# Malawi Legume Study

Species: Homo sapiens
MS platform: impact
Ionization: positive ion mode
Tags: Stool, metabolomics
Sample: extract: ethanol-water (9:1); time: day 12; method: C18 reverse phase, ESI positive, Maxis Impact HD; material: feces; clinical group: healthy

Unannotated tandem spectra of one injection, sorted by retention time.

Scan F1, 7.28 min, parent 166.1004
84.046 4
107.021 4
124.089 39
125.072 3
125.086 5
126.066 5
137.074 3
139.114 5
148.087 13
166.100 100

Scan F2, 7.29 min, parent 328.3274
85.106 9
125.136 9
140.043 4
174.030 7
174.955 5
207.135 9
213.132 4
228.116 5
253.102 5
262.228 4
268.276 4
272.125 4
272.176 5
286.976 4
300.190 5
310.314 4
311.291 8
312.301 7
326.216 8
328.325 100

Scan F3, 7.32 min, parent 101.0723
83.087 16
85.032 8
88.064 8
98.985 8
101.073 100

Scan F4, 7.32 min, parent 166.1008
107.061 4
124.089 67
125.060 6
125.083 9
127.862 3
148.092 4
166.101 100

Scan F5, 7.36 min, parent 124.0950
83.061 100
102.959 41
107.060 29

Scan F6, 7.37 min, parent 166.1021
81.042 2
82.027 2
84.044 2
124.052 3
124.090 37
125.072 2
125.089 11
139.094 3
148.088 2
166.101 100

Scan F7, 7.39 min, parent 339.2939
337.109 100
337.278 4
339.295 30

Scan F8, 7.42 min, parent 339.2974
337.111 100
337.164 4
337.272 7
339.299 13

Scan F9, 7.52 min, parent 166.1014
84.045 6
97.077 7
107.064 6
123.097 6
124.054 6
124.088 74
125.092 8
125.109 8
148.094 8
149.083 12
166.101 100

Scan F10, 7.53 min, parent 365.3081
90.981 57
107.969 64
158.969 100
167.079 57
183.100 36
186.982 48
203.110 57
213.218 52
226.951 43
236.065 50
284.339 55
349.297 36
363.169 43
363.291 43

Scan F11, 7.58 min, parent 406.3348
81.025 7
97.105 9
136.088 7
184.074 7
184.897 7
185.087 9
196.129 7
218.092 6
219.065 7
255.930 7
293.106 7
294.726 9
310.921 9
322.216 11
337.111 7
346.785 5
352.875 9
358.242 7
359.261 7
360.315 9
361.267 6
388.215 6
404.256 6
406.334 100

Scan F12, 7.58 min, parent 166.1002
81.044 5
83.060 4
84.046 8
107.061 10
124.089 100
125.087 4
126.083 6
138.100 6
150.062 7
166.102 87

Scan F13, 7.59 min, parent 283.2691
83.080 56
99.027 87
109.057 78
138.145 94
139.112 69
149.129 69
164.153 72
172.089 56
177.120 53
179.109 72
213.113 66
216.935 66
221.120 69
241.100 62
245.992 78
247.096 69
247.139 100
248.123 50
279.909 72

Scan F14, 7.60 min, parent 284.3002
80.950 3
83.084 2
85.099 3
102.090 2
129.095 2
140.067 2
152.062 3
163.155 2
167.113 2
186.159 1
191.180 2
210.090 1
214.222 2
249.986 2
265.172 2
266.271 2
284.301 100

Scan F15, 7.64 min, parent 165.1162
105.035 7
107.062 10
120.058 6
124.004 10
124.089 100
124.159 5
125.086 29
148.086 16

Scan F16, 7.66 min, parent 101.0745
83.089 4
101.074 100

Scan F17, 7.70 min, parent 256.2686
95.088 5
97.103 4
98.097 4
104.008 4
110.107 3
137.099 4
138.908 3
147.080 2
159.116 5
164.143 2
167.143 4
192.149 3
195.013 3
198.040 2
202.082 4
211.032 3
215.010 4
225.042 3
228.155 4
232.138 5
237.158 3
238.241 3
239.142 3
240.134 3
256.270 100

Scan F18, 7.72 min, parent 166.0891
83.063 4
84.045 8
124.089 100

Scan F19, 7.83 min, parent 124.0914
83.061 3
84.045 1
106.066 1
107.063 1
124.089 100

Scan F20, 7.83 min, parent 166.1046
80.950 4
83.063 7
84.045 7
107.061 6
124.087 85
125.074 21
126.076 4
149.053 6
150.072 4
166.101 100

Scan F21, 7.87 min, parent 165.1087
85.043 6
107.061 9
124.089 100
125.089 6
126.166 7
147.092 5
148.088 34

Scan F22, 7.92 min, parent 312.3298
109.106 9
148.089 7
149.065 24
158.973 9
168.039 7
183.962 10
184.895 9
226.960 6
269.129 11
270.283 23
271.288 12
312.333 100

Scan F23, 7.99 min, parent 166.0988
123.094 4
124.089 94
125.084 7
148.090 9
151.012 5
166.101 100

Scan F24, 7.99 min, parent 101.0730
83.088 13
98.008 6
101.073 100

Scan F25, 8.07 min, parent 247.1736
84.062 5
124.090 100
125.095 5
133.980 5
188.995 7
189.116 7
206.140 18
231.126 7

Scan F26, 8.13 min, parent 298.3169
80.949 2
89.062 2
124.084 3
184.894 8
185.891 2
186.122 2
216.005 3
217.113 2
224.098 2
233.225 2
237.115 2
247.171 2
252.879 4
264.212 2
281.178 3
298.316 100

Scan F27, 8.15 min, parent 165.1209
83.059 6
107.062 10
108.046 5
124.089 100
125.095 5
137.114 6
148.090 22
165.117 40

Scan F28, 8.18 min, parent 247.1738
107.969 5
124.090 100
125.092 19
133.065 4
206.131 6

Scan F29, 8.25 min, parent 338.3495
83.086 8
95.087 12
97.067 5
114.098 10
121.105 7
125.133 10
128.119 6
135.125 6
137.132 7
141.132 5
153.169 9
167.102 5
179.109 4
184.158 6
184.191 10
192.144 10
233.225 10
236.884 4
240.130 6
254.256 4
269.263 4
303.308 6
305.322 5
321.319 9
322.347 10
338.346 100

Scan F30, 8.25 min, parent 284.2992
80.947 8
83.086 8
100.114 6
129.098 11
137.095 6
137.137 10
140.148 6
153.136 8
169.922 8
190.142 9
200.043 9
205.113 10
216.917 9
227.126 6
233.905 7
241.125 8
247.243 9
253.090 10
256.137 7
261.902 7
284.302 100

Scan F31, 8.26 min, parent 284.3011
80.947 8
82.945 3
83.087 4
84.082 3
109.068 2
125.101 4
135.124 3
149.144 5
155.074 5
185.073 4
216.927 10
227.102 3
238.893 3
243.081 4
258.085 4
261.901 4
279.909 2
284.304 100

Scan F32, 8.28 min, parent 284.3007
85.102 7
86.109 5
97.107 15
115.077 7
127.153 8
148.087 7
148.947 9
203.141 4
243.136 7
259.968 6
261.900 7
269.075 6
269.192 5
284.300 100

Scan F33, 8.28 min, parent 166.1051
84.046 13
107.063 9
124.088 100
125.085 4
133.116 5
148.091 15
149.082 6

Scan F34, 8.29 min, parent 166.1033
80.948 4
83.060 5
124.089 81
148.092 4
166.102 100

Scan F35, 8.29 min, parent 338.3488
83.087 20
97.103 7
109.103 6
111.119 10
112.124 7
125.099 12
128.110 11
139.144 10
142.125 9
148.009 12
149.134 10
165.099 6
169.042 7
172.094 8
195.128 9
198.188 8
227.224 6
237.125 11
268.309 8
277.143 8
296.339 8
303.292 7
303.320 10
320.345 11
321.315 15
322.279 7
336.197 14
338.349 100

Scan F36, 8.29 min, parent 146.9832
103.057 9
104.046 38
105.053 6
123.966 100
125.023 10
125.075 6
129.029 6
130.027 17
133.963 7
146.982 15

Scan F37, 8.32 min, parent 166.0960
83.060 5
111.092 5
124.090 100
125.083 8
132.071 5
148.088 11

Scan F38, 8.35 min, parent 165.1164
82.068 5
83.061 10
96.084 6
107.065 8
111.047 4
122.086 4
123.054 4
124.090 100
125.077 9
145.991 6
148.095 6
165.118 25

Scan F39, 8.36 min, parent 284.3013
81.064 7
82.867 12
90.971 5
95.093 10
97.100 5
139.008 8
148.082 5
152.099 7
181.076 9
188.148 6
203.109 8
239.202 7
244.131 7
259.896 6
265.231 7
279.912 5
284.303 100

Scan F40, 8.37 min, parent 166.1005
107.064 5
124.089 89
125.078 12
125.099 5
147.099 6
148.099 8
149.094 4
166.101 100

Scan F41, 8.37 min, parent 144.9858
77.020 4
85.040 12
103.958 7
104.046 6
121.968 100
122.974 5
131.967 16
133.963 6
144.984 50

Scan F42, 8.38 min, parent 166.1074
124.090 100
125.082 6
126.068 4
148.088 9
149.082 4
150.070 4

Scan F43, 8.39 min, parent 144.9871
85.037 13
103.050 5
104.049 5
121.970 100
123.967 13
131.964 11
143.086 5
144.985 31

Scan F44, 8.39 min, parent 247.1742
124.089 100
125.085 17
165.074 4
165.102 4
166.120 5
179.005 4
190.115 5
200.861 6
203.098 6
206.152 8
207.157 5

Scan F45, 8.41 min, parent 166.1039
83.061 3
84.045 7
84.059 3
120.082 2
124.090 62
125.076 4
125.095 10
148.084 3
149.087 5
150.071 3
166.102 100

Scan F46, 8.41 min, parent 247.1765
107.971 7
124.090 100
125.092 8
135.106 5
139.090 6
147.118 4
148.100 5
162.067 5
165.119 17
189.120 4
206.149 22
230.146 4
247.179 6

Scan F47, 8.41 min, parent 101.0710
83.086 14
98.010 7
101.073 100

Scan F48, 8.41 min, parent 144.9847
85.044 9
86.100 6
102.059 5
102.081 5
103.048 8
104.048 10
121.970 100
129.039 4
131.967 15
144.987 35

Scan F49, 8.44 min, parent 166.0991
107.066 6
124.090 69
125.076 5
125.088 5
148.093 6
166.103 100

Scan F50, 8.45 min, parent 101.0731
83.087 8
101.073 100

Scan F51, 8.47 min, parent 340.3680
97.103 7
101.074 5
107.969 9
111.010 6
120.988 8
125.048 6
138.911 6
162.914 6
163.078 7
170.159 8
175.959 7
185.845 6
196.080 7
237.115 5
257.269 4
281.232 6
283.129 6
285.989 4
296.198 4
298.321 5
303.200 4
338.114 29
338.345 8
340.365 100
